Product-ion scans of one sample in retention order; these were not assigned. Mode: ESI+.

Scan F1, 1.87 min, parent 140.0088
78.9977, int 318
80.9008, int 59
80.9448, int 63
80.9921, int 40
88.9933, int 184
92.9743, int 72
93.9774, int 96
97.0068, int 999
98.9864, int 84
99.0016, int 579
104.9572, int 52
107.9432, int 49
109.9614, int 53
110.0089, int 81
115.0201, int 56
117.0244, int 118
118.9950, int 46
119.0150, int 102
120.9826, int 58
122.9812, int 146
124.9650, int 405
125.9670, int 106
128.9387, int 74
135.9371, int 41

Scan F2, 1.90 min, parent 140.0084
78.9957, int 283
80.9923, int 108
88.9914, int 166
93.9855, int 37
95.0099, int 55
97.0071, int 999
97.9943, int 72
99.0025, int 354
101.9923, int 60
104.9597, int 53
105.9666, int 50
106.9507, int 26
106.9936, int 54
107.9630, int 58
111.9914, int 58
119.0139, int 144
122.0597, int 60
122.9475, int 101
124.9647, int 242
124.9987, int 36
125.9696, int 125

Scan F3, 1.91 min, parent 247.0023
90.9024, int 175
90.9809, int 38
97.0087, int 105
99.0005, int 63
108.9137, int 126
108.9892, int 36
118.0683, int 31
118.9097, int 54
123.0047, int 76
125.0014, int 334
125.9713, int 42
139.0023, int 39
140.9953, int 188
141.9552, int 27
143.0115, int 564
143.9830, int 367
146.9182, int 32
153.8890, int 122
153.9784, int 37
155.9768, int 28
157.0102, int 61
159.0077, int 999
166.1721, int 31
168.9167, int 284
168.9919, int 477
171.9025, int 521
171.9773, int 95
172.9801, int 32
175.0095, int 47
182.1053, int 32
184.9295, int 31
186.9267, int 794
187.0025, int 498
189.9148, int 224
204.9253, int 30
204.9426, int 40

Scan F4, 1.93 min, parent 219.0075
80.9887, int 21
97.0090, int 73
97.9666, int 22
99.0037, int 100
110.9880, int 46
112.1104, int 26
115.0503, int 21
116.0038, int 28
120.9876, int 27
125.9694, int 24
140.9935, int 145
141.9825, int 41
143.9260, int 116
143.9817, int 364
150.9505, int 18
152.9626, int 21
152.9981, int 30
157.0113, int 15
157.0867, int 23
158.9525, int 165
159.0075, int 999
161.0003, int 24
162.0171, int 29
162.9836, int 17
163.9902, int 21
187.1225, int 20
200.9961, int 24
203.9841, int 26
219.0094, int 175

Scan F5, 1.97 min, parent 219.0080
69.9919, int 57
76.0300, int 29
78.9887, int 36
79.0229, int 95
90.9517, int 45
92.9922, int 26
97.0079, int 88
99.0016, int 93
107.9655, int 58
110.9849, int 29
117.0114, int 28
117.0564, int 47
120.9794, int 27
122.9815, int 57
139.0062, int 39
140.9967, int 381
141.9866, int 30
143.9288, int 117
143.9822, int 550
145.9585, int 39
145.9768, int 74
147.9253, int 37
152.9463, int 31
152.9665, int 49
153.9276, int 46
155.0248, int 54
155.9787, int 62
157.0105, int 98
158.9524, int 369
159.0065, int 999
160.0144, int 52
161.9886, int 48
163.0229, int 30
163.9881, int 27
168.9508, int 66
201.0001, int 110

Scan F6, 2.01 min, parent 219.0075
78.9973, int 28
84.9549, int 61
97.0052, int 67
98.9830, int 31
99.0055, int 71
101.0344, int 33
106.9906, int 27
110.9868, int 33
118.0027, int 27
124.9644, int 25
135.9915, int 19
139.0102, int 26
140.9566, int 39
140.9964, int 218
141.9983, int 65
143.9294, int 42
143.9817, int 308
144.9700, int 19
153.9200, int 14
157.0098, int 25
157.0429, int 20
158.9531, int 120
159.0066, int 999
161.0024, int 24
168.9492, int 42
177.0219, int 22
178.9422, int 18
189.0014, int 31
200.9965, int 24
213.9659, int 25
219.0108, int 125

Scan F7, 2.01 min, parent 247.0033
77.0019, int 26
90.9020, int 176
97.0038, int 56
99.0030, int 26
106.9916, int 41
108.9120, int 56
109.9759, int 36
113.0197, int 32
120.0235, int 31
123.0065, int 40
124.9651, int 27
125.0010, int 326
125.9761, int 27
126.9225, int 41
127.9888, int 27
134.9061, int 28
140.9961, int 196
143.0116, int 577
143.9838, int 469
144.9346, int 54
144.9846, int 37
153.8936, int 281
159.0066, int 999
166.9960, int 29
168.9158, int 299
168.9903, int 384
171.9050, int 590
173.9026, int 49
186.9267, int 488
187.0020, int 495
187.0611, int 43
189.9120, int 169
199.0552, int 46
204.9363, int 61
204.9684, int 29
205.0503, int 33

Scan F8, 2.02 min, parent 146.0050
70.9584, int 320
72.9357, int 385
75.0203, int 145
76.9991, int 334
77.9867, int 227
79.0194, int 111
86.0032, int 562
86.9957, int 375
88.9124, int 202
88.9679, int 486
90.9302, int 125
90.9504, int 251
91.0522, int 999
94.9930, int 126
95.0079, int 914
95.9965, int 282
97.0038, int 125
99.0044, int 136
104.0134, int 360
106.9288, int 136
108.9237, int 186
108.9573, int 251
116.9103, int 410
117.9116, int 174
118.0405, int 143
119.0213, int 105
119.0478, int 760
120.9410, int 110
121.0397, int 124
124.9968, int 122
125.9839, int 108
129.0465, int 115
131.9095, int 102
134.9214, int 235
136.9180, int 296
146.0080, int 132

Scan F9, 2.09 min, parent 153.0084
78.9957, int 518
79.0197, int 253
81.0041, int 48
87.9075, int 37
88.9627, int 81
88.9913, int 164
90.9508, int 83
91.0476, int 40
92.0096, int 92
97.0069, int 999
101.0123, int 183
104.9945, int 270
105.9940, int 41
106.9724, int 102
108.9873, int 116
109.0093, int 210
110.0198, int 63
115.0182, int 38
118.0164, int 181
120.9275, int 40
122.9669, int 137
123.0071, int 179
124.9942, int 80
125.0771, int 29
125.9898, int 46
126.9962, int 69
132.0130, int 110
137.9305, int 40
138.9995, int 133
140.9783, int 167
141.0155, int 206
141.9840, int 82
142.9953, int 41
150.9633, int 76

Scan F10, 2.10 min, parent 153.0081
78.9951, int 504
80.0193, int 32
86.9952, int 37
88.9642, int 40
88.9913, int 136
90.9777, int 62
94.9759, int 39
97.0074, int 999
98.0073, int 37
100.9444, int 36
101.0134, int 203
102.0149, int 36
104.9952, int 185
106.9770, int 64
108.9900, int 120
109.0111, int 133
110.0179, int 212
111.0149, int 39
114.0019, int 84
114.9884, int 39
118.0170, int 87
118.0471, int 72
120.9394, int 32
122.9705, int 45
124.9870, int 33
127.0048, int 79
132.0127, int 61
132.9526, int 31
138.9975, int 150
140.9791, int 334
141.0142, int 181
141.9869, int 153
142.9904, int 31
149.1697, int 41
150.9488, int 33
150.9655, int 51

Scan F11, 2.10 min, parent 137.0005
71.9153, int 17
72.9388, int 61
77.9860, int 158
78.9891, int 38
79.8974, int 51
86.0014, int 191
86.9925, int 602
87.9972, int 77
90.9684, int 35
90.9850, int 34
94.1008, int 35
94.1219, int 37
95.0092, int 999
95.0452, int 28
95.9978, int 592
97.0039, int 81
99.9476, int 15
104.0142, int 321
107.0600, int 26
107.9905, int 19
116.0045, int 260
118.9457, int 18
121.0733, int 28
122.0599, int 26
125.0095, int 41

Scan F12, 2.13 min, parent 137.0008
71.0063, int 30
76.9970, int 36
77.8934, int 59
77.9875, int 248
83.0427, int 31
85.9425, int 52
85.9829, int 40
86.0025, int 235
86.0587, int 54
86.9656, int 51
86.9908, int 675
87.9203, int 33
87.9985, int 233
88.9377, int 37
92.9456, int 42
95.0080, int 999
95.9977, int 789
97.0031, int 90
104.0133, int 339
105.0032, int 42
116.0049, int 343
116.1237, int 49
117.0045, int 24
118.9201, int 17
118.9461, int 18
119.9187, int 38
120.9364, int 33
125.0068, int 29
129.8544, int 38

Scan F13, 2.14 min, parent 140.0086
72.9577, int 40
78.9594, int 105
78.9945, int 54
79.0233, int 51
86.9947, int 115
88.9939, int 87
90.9781, int 36
94.9917, int 72
96.0055, int 32
96.9660, int 69
97.0070, int 999
99.0014, int 597
101.9942, int 73
104.9544, int 38
117.0202, int 86
118.9827, int 34
119.0135, int 77
123.9696, int 26
124.9629, int 57
125.9781, int 59
137.0107, int 71

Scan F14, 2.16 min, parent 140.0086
72.9371, int 189
78.9966, int 179
80.9834, int 292
85.9735, int 257
97.0050, int 976
97.9975, int 399
99.0048, int 970
101.9969, int 503
104.9563, int 246
104.9737, int 212
106.9522, int 214
110.0064, int 179
119.0151, int 280
124.9672, int 999
125.0014, int 202
125.9231, int 268
125.9742, int 340

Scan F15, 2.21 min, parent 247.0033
79.0205, int 67
80.0226, int 30
80.9899, int 30
90.9019, int 168
97.0066, int 77
111.8757, int 41
117.0124, int 29
120.9658, int 26
125.0007, int 129
125.9129, int 41
125.9728, int 98
127.9829, int 35
138.9495, int 31
140.9954, int 161
142.9659, int 37
143.0100, int 470
143.9830, int 496
145.9252, int 26
153.8921, int 306
155.8911, int 26
157.0149, int 35
159.0068, int 999
160.0043, int 50
166.9917, int 28
168.9172, int 406
168.9891, int 231
169.9222, int 30
171.9026, int 414
171.9807, int 27
172.9071, int 29
185.0040, int 27
186.9276, int 888
187.0016, int 434
188.0013, int 46
189.9129, int 209
204.9364, int 33

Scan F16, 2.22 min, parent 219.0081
78.9948, int 56
80.9916, int 41
97.0063, int 99
97.9874, int 30
99.0034, int 125
108.9588, int 40
108.9854, int 31
110.9840, int 30
117.0134, int 56
120.8716, int 74
120.9406, int 37
125.9745, int 96
131.0628, int 22
134.9628, int 46
138.9516, int 40
140.9957, int 455
143.9325, int 48
143.9821, int 766
144.9808, int 40
145.9697, int 91
152.9636, int 140
157.0092, int 46
158.9531, int 228
159.0073, int 999
160.0121, int 82
161.9941, int 26
170.9837, int 54
200.9942, int 46
202.1580, int 42
203.9221, int 38
219.0081, int 228

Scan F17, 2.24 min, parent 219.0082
79.0193, int 71
79.0558, int 37
81.0727, int 46
92.9821, int 30
97.0090, int 94
98.9903, int 30
110.9867, int 30
115.0540, int 42
122.9834, int 82
123.9688, int 26
125.9727, int 162
133.9759, int 28
140.9969, int 168
141.9901, int 64
143.9282, int 96
143.9826, int 314
150.9137, int 36
150.9457, int 58
156.9734, int 39
158.8438, int 28
158.9512, int 64
159.0063, int 999
160.0127, int 32
160.9992, int 26
162.9825, int 25
168.9484, int 42
194.9585, int 25
200.9993, int 57
201.9835, int 23
203.9837, int 37
219.0115, int 39

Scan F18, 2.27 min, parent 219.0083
78.9809, int 38
91.0531, int 28
95.0496, int 39
97.0061, int 179
99.0021, int 63
100.9380, int 44
110.9820, int 39
118.9902, int 25
122.9878, int 23
125.9695, int 152
130.9375, int 33
133.9681, int 21
134.9571, int 60
140.9925, int 35
141.9851, int 54
142.9778, int 70
143.9263, int 77
143.9826, int 888
146.0294, int 33
147.0131, int 29
152.9642, int 76
152.9933, int 44
153.9234, int 51
155.9708, int 26
157.0055, int 31
158.9530, int 102
159.0064, int 999
168.9467, int 80
171.0070, int 52
177.1273, int 28
189.0079, int 54
200.9969, int 50
201.1424, int 26
201.1663, int 36
203.9917, int 42
219.0088, int 143

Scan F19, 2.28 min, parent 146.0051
70.9586, int 370
71.9281, int 232
72.9350, int 148
73.9276, int 103
76.9986, int 192
82.0804, int 60
86.0027, int 300
86.9635, int 170
86.9920, int 380
90.9459, int 253
93.0436, int 269
95.0083, int 999
95.9857, int 169
95.9987, int 390
96.1239, int 52
99.0195, int 81
100.9373, int 137
101.9528, int 121
104.0133, int 810
104.9282, int 138
108.9930, int 115
116.0095, int 124
116.9093, int 501
117.9235, int 120
120.9194, int 55
120.9722, int 82
124.9895, int 182
125.9870, int 143
126.9535, int 86
127.9787, int 174
134.9187, int 380
136.9101, int 154
136.9495, int 154

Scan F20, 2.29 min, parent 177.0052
76.9981, int 49
77.9878, int 57
79.0209, int 38
86.0030, int 399
86.9931, int 117
87.9897, int 35
91.0556, int 19
95.0087, int 999
95.9716, int 24
96.0063, int 243
97.0045, int 143
97.9944, int 22
99.0060, int 25
99.9890, int 33
100.9879, int 16
104.0142, int 289
105.0136, int 104
106.9998, int 29
108.0003, int 25
108.9920, int 65
116.0056, int 173
117.0031, int 187
117.9987, int 74
118.9948, int 36
119.0462, int 17
125.0105, int 46
126.0086, int 55
128.0118, int 16
138.0017, int 26
146.0059, int 39
147.0053, int 72
156.9760, int 22

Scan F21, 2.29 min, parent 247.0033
90.9028, int 167
90.9491, int 19
97.0036, int 47
99.9044, int 28
108.9121, int 84
109.9802, int 67
113.9553, int 22
125.0011, int 235
125.9701, int 68
126.9257, int 86
127.9882, int 31
139.9997, int 23
140.9954, int 151
143.0110, int 474
143.9826, int 290
148.9924, int 19
153.8925, int 257
153.9446, int 23
155.8883, int 26
157.0090, int 53
159.0063, int 999
161.0038, int 58
166.0283, int 21
166.9971, int 41
168.9180, int 309
168.9926, int 231
171.9047, int 483
176.9770, int 34
185.0029, int 28
186.9276, int 831
187.0020, int 480
189.9122, int 88
204.9368, int 41
213.9050, int 30
234.0288, int 20
247.0012, int 21

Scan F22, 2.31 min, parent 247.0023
90.9018, int 327
99.0030, int 136
108.9132, int 134
111.9753, int 29
113.0343, int 31
119.0644, int 31
124.0643, int 26
124.9378, int 44
125.0003, int 261
126.9219, int 57
127.9337, int 32
127.9876, int 49
136.9262, int 29
140.9929, int 131
141.0143, int 60
143.0117, int 439
143.9340, int 36
143.9606, int 38
143.9834, int 410
145.0132, int 26
147.0652, int 34
153.8940, int 483
159.0070, int 829
168.9182, int 247
168.9912, int 474
170.9050, int 41
171.9032, int 504
171.9700, int 44
173.8501, int 38
185.0049, int 59
186.9275, int 999
186.9999, int 487
188.0675, int 27
189.9164, int 206
192.9633, int 29
204.9393, int 80

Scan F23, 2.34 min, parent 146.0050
70.9587, int 243
72.9339, int 344
76.9970, int 74
77.9844, int 177
80.0217, int 56
80.9928, int 98
86.0024, int 155
86.9688, int 68
86.9910, int 628
87.9152, int 72
88.8971, int 76
88.9653, int 84
90.9426, int 106
95.0075, int 999
95.9987, int 108
104.0155, int 440
105.1072, int 84
106.9246, int 72
108.0072, int 95
108.9583, int 88
116.0037, int 83
116.9109, int 456
118.9250, int 61
120.9612, int 84
124.9884, int 82
125.0102, int 161
134.9194, int 373
135.9200, int 201
136.9146, int 87
138.9358, int 67
138.9547, int 126

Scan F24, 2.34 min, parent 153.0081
72.9359, int 90
74.9334, int 37
78.9959, int 578
79.0233, int 84
88.9918, int 159
90.9477, int 29
92.0118, int 35
93.0069, int 74
97.0069, int 999
101.0115, int 186
101.1050, int 76
103.9811, int 48
104.9925, int 304
106.9875, int 63
108.9902, int 49
109.0098, int 233
110.0193, int 136
115.0064, int 44
116.9974, int 40
118.0151, int 199
120.0431, int 33
120.9891, int 50
122.9685, int 89
123.0067, int 260
124.9802, int 37
127.0015, int 36
132.0114, int 51
136.9681, int 32
137.9202, int 30
139.0010, int 156
140.9808, int 503
141.0172, int 456
141.9858, int 300
142.9826, int 52
143.9878, int 95
150.9603, int 48

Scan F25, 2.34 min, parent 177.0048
76.9980, int 105
77.9853, int 29
78.9901, int 18
79.0191, int 23
86.0023, int 352
86.9931, int 197
87.9989, int 60
91.0551, int 47
95.0087, int 999
96.0061, int 486
97.0046, int 127
98.9972, int 18
104.0136, int 425
105.0090, int 30
106.0104, int 59
107.0026, int 54
108.9961, int 120
110.0215, int 18
116.0055, int 443
117.0013, int 188
118.0006, int 127
118.9931, int 24
125.0109, int 155
126.0086, int 116
127.0046, int 41
146.0071, int 54
147.0053, int 132
159.0052, int 23

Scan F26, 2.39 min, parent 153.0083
70.9412, int 32
72.9371, int 33
78.9962, int 536
88.9609, int 60
88.9843, int 63
89.9032, int 52
90.9476, int 45
90.9772, int 40
93.9810, int 52
97.0061, int 999
100.0062, int 58
101.0141, int 136
104.9634, int 40
104.9954, int 101
106.9735, int 50
108.9902, int 138
109.0118, int 100
110.0192, int 179
114.0072, int 39
115.0183, int 88
118.0137, int 109
120.9879, int 49
121.9998, int 40
122.9666, int 58
123.0080, int 357
123.9740, int 36
125.9547, int 35
126.9993, int 42
132.0122, int 127
137.0212, int 51
137.9292, int 54
139.0005, int 126
140.9808, int 171
141.0145, int 324
141.9911, int 175
150.9641, int 79

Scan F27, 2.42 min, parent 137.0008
72.9331, int 18
74.0107, int 16
76.9965, int 48
77.9868, int 493
78.9814, int 22
86.0033, int 274
86.0712, int 22
86.9921, int 490
87.1186, int 29
87.9259, int 62
87.9959, int 26
95.0085, int 792
95.0853, int 24
95.9979, int 999
96.1130, int 21
97.0028, int 19
98.9881, int 32
99.0072, int 31
100.9368, int 19
103.9836, int 48
104.0137, int 310
107.0007, int 44
108.0123, int 25
109.9861, int 19
110.0042, int 19
112.9802, int 18
116.0052, int 258
118.0017, int 24
118.9464, int 37
125.0086, int 91
130.9661, int 23

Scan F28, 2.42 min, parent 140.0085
78.9939, int 299
79.0233, int 48
88.9970, int 139
97.0061, int 999
99.0024, int 430
110.0096, int 164
115.0159, int 111
118.9850, int 60
119.0148, int 131
122.9681, int 70
122.9840, int 66
123.9890, int 39
124.9648, int 164
125.0011, int 53
125.9733, int 82
127.9670, int 74

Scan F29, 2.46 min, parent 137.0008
74.0120, int 20
76.9970, int 149
77.9686, int 32
77.9874, int 135
78.9838, int 36
79.0213, int 23
86.0026, int 306
86.9925, int 944
87.9298, int 46
87.9971, int 84
89.0268, int 37
95.0087, int 885
95.9769, int 47
95.9975, int 999
97.0020, int 104
100.0027, int 35
104.0144, int 330
105.0022, int 22
108.0100, int 20
108.1417, int 21
116.0017, int 167
116.9977, int 20
117.9985, int 50
118.0200, int 21
118.9426, int 38
120.9637, int 30
125.0104, int 227

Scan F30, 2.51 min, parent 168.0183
75.9984, int 62
78.0136, int 123
78.9957, int 70
87.9809, int 42
90.0090, int 67
90.9428, int 95
90.9981, int 48
91.9856, int 117
92.9952, int 90
96.0243, int 51
96.0429, int 43
99.0119, int 45
99.0709, int 44
100.0004, int 999
100.9909, int 148
101.0068, int 130
101.9773, int 55
101.9978, int 408
102.9683, int 141
102.9980, int 128
105.0104, int 46
105.0291, int 47
105.9129, int 44
108.0167, int 906
109.0057, int 556
110.9969, int 66
118.0001, int 89
120.9795, int 210
121.9818, int 49
129.0064, int 57
134.9574, int 85
138.0202, int 246
138.9917, int 125
139.9932, int 66
151.9989, int 103
155.0122, int 99

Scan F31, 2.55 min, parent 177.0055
76.9973, int 79
77.9888, int 58
78.9894, int 16
79.9868, int 15
86.0032, int 256
86.9970, int 232
87.9957, int 46
91.0532, int 26
94.9718, int 14
95.0088, int 999
96.0050, int 240
97.0035, int 93
99.9887, int 24
104.0133, int 526
105.0092, int 79
106.0110, int 26
106.9995, int 34
107.9976, int 46
108.9915, int 37
109.9890, int 13
110.9835, int 21
116.0054, int 220
117.0025, int 106
118.0009, int 33
118.9492, int 15
118.9990, int 27
120.9653, int 16
125.0099, int 130
126.0070, int 85
127.0048, int 15
138.0015, int 32
146.0065, int 60
147.0050, int 117

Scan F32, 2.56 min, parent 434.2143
80.0564, int 252
86.0959, int 653
97.0291, int 280
98.9709, int 227
118.9338, int 206
119.0858, int 343
121.0949, int 270
131.0476, int 189
143.0727, int 261
149.1304, int 201
156.0771, int 192
164.0736, int 382
165.0534, int 999
169.0588, int 192
173.0891, int 218
197.0897, int 188
204.0286, int 186
204.9646, int 195
216.9453, int 261
225.0319, int 233
226.1198, int 195
251.0563, int 218
251.2920, int 395
263.1442, int 201
272.2378, int 221
285.1081, int 237
300.1426, int 244
309.1412, int 244
325.3431, int 244
348.1899, int 329
349.1769, int 234
373.9565, int 270
375.1273, int 261
376.1811, int 397
398.3009, int 216
411.7183, int 264

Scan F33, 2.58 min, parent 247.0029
90.9026, int 140
91.0498, int 67
95.0825, int 35
97.0070, int 33
105.9160, int 43
108.9114, int 66
124.0896, int 31
125.0003, int 237
125.9703, int 80
127.9893, int 33
132.9398, int 27
140.9977, int 196
141.9855, int 29
143.0087, int 371
143.0443, int 34
143.9833, int 559
144.0930, int 27
149.9002, int 34
153.1075, int 30
153.8926, int 555
157.0130, int 43
157.1035, int 29
159.0046, int 999
165.1255, int 31
168.9137, int 322
168.9901, int 486
170.8947, int 52
171.9046, int 465
172.9050, int 42
173.1154, int 31
183.1465, int 26
185.0022, int 37
186.9275, int 695
187.0001, int 592
188.9276, int 46
189.9185, int 157

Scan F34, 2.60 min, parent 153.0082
78.9969, int 367
79.0199, int 128
80.0220, int 40
88.9067, int 40
88.9508, int 53
88.9909, int 286
90.9771, int 34
92.0076, int 69
97.0064, int 999
101.0122, int 338
103.9205, int 67
104.9556, int 134
104.9943, int 294
106.9707, int 62
106.9900, int 33
107.9473, int 34
108.9559, int 51
108.9929, int 95
109.0086, int 299
109.9617, int 58
110.0199, int 61
118.0150, int 199
120.9867, int 31
122.9361, int 27
122.9669, int 35
123.0090, int 176
124.9842, int 54
128.9747, int 49
138.9714, int 24
138.9991, int 121
139.9436, int 55
140.9781, int 204
141.0146, int 404
141.9166, int 32
141.9877, int 80
142.9823, int 80

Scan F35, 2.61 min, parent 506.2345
83.0469, int 60
98.0628, int 39
98.0963, int 370
116.0915, int 37
116.1089, int 83
117.0704, int 52
131.0485, int 77
131.0831, int 74
133.0996, int 51
140.9950, int 42
144.1005, int 197
145.0997, int 77
157.0994, int 65
159.0647, int 37
169.0924, int 48
173.1021, int 35
187.0677, int 46
214.1767, int 37
224.0083, int 38
225.0242, int 35
255.1332, int 37
257.0851, int 35
264.0934, int 38
278.1301, int 85
292.1039, int 39
299.1099, int 49
309.1277, int 119
360.1748, int 145
361.1844, int 52
406.1840, int 40
420.1938, int 47
432.1075, int 42
451.9603, int 39
460.2362, int 999
461.2352, int 335
506.2352, int 814

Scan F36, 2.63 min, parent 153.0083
72.9344, int 73
74.9274, int 44
78.9956, int 468
88.9903, int 153
90.9013, int 59
97.0069, int 999
99.0082, int 66
101.0105, int 373
102.0139, int 101
103.9316, int 49
106.9722, int 200
107.9433, int 79
108.9871, int 138
109.0095, int 238
110.0190, int 607
115.0016, int 153
116.9980, int 28
117.9075, int 30
118.0135, int 178
118.0356, int 85
120.9388, int 44
122.9734, int 109
123.0087, int 451
124.9843, int 67
132.0145, int 65
137.0201, int 53
139.0034, int 132
140.9442, int 45
140.9614, int 54
140.9803, int 219
141.0163, int 259
141.9630, int 62
141.9896, int 71
143.0207, int 64
147.9513, int 62
150.9676, int 54

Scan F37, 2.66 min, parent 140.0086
78.9970, int 452
80.9903, int 269
87.9913, int 150
88.9909, int 360
90.9769, int 218
97.0069, int 999
99.0048, int 585
101.9799, int 139
106.9550, int 135
108.9918, int 205
118.9957, int 156
124.9646, int 390
125.9744, int 261

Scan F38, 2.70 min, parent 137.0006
77.9866, int 434
79.0201, int 42
86.0028, int 304
86.9922, int 878
87.0455, int 42
87.9270, int 38
88.0017, int 85
88.8859, int 40
95.0080, int 999
95.9985, int 772
97.0027, int 51
98.0661, int 24
104.0146, int 556
106.9999, int 96
116.0060, int 118
125.0105, int 76
135.0259, int 48

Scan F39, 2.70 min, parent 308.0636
74.9294, int 999
79.0217, int 99
92.9410, int 79
93.0361, int 71
98.9736, int 85
105.0331, int 89
122.0510, int 66
123.0434, int 90
128.9909, int 82
133.1001, int 72
136.0768, int 221
137.9103, int 78
142.9998, int 98
152.9421, int 426
153.0694, int 107
154.9990, int 135
159.0472, int 101
161.0166, int 109
163.1035, int 103
170.9548, int 707
179.0248, int 86
179.1305, int 132
183.0854, int 135
184.0919, int 72
188.9673, int 826
194.1456, int 68
197.0096, int 66
205.8856, int 69
221.0195, int 129
234.9880, int 71
248.9717, int 285
261.0931, int 78
262.2172, int 134
278.1113, int 94
279.0866, int 86
290.2125, int 286

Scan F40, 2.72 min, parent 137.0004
73.9825, int 36
76.9984, int 105
77.9226, int 28
77.9869, int 175
78.0127, int 23
78.9880, int 94
86.0028, int 231
86.0666, int 35
86.9465, int 17
86.9675, int 19
86.9920, int 743
87.9915, int 82
88.9888, int 38
92.9797, int 38
93.9976, int 29
94.0675, int 17
95.0086, int 999
95.9583, int 21
95.9990, int 816
97.0046, int 130
100.0004, int 17
102.9547, int 61
103.9777, int 17
104.0134, int 389
105.9984, int 21
108.0076, int 52
108.9950, int 40
109.9874, int 26
113.0178, int 17
116.0033, int 234
116.9931, int 18
118.9169, int 20
118.9455, int 18
118.9956, int 22
120.9620, int 27
125.0089, int 76

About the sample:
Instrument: Maxis II HD Bruker q-TOF
This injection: run type: standard
Dataset: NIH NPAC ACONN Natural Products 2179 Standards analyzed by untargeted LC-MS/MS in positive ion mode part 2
